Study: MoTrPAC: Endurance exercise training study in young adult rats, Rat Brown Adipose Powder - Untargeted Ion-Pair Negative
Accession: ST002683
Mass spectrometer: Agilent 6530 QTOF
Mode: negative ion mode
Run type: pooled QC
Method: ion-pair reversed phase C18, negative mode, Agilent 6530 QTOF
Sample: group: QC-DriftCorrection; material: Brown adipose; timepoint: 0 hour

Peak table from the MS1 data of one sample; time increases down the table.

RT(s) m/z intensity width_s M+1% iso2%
338 159.940 4.2e3 15 - -
338 201.958 4.0e3 14 - -
338 469.034 2.3e3 6 - -
339 479.914 4.7e3 6 38 -
339 517.974 4.2e3 7 - -
339 477.917 3.8e3 9 - -
339 103.921 3.1e3 14 - -
339 536.927 2.7e3 13 - -
340 132.924 6.6e3 17 - -
340 317.969 5.6e3 10 - -
340 202.929 4.6e3 9 - -
340 518.886 4.0e3 4 - -
340 611.919 3.2e3 7 - -
340 444.939 3.0e3 11 - -
340 630.893 2.9e3 8 - -
340 516.899 2.7e3 14 - -
340 615.898 2.7e3 8 - -
340 535.884 2.6e3 4 - -
340 321.964 2.5e3 11 - -
340 386.876 2.3e3 5 - -
340 558.912 2.2e3 17 - -
340 146.046 2.1e3 11 - -
341 303.953 1.0e4 12 31 -
341 399.939 9.3e3 7 - -
341 402.946 5.5e3 6 - -
341 342.925 5.1e3 6 - -
341 445.978 4.9e3 10 - -
341 433.964 4.7e3 6 - -
341 286.950 4.4e3 8 - -
341 648.200 3.8e3 5 - -
341 288.951 2.9e3 13 - -
341 548.889 2.9e3 8 - -
341 424.928 2.7e3 8 - -
341 324.094 2.7e3 7 - -
341 287.006 2.6e3 4 - -
341 404.943 2.5e3 6 - -
341 686.892 2.4e3 7 - -
342 365.037 5.4e3 6 - -
342 175.025 5.1e3 7 - -
342 191.020 4.4e3 5 - -
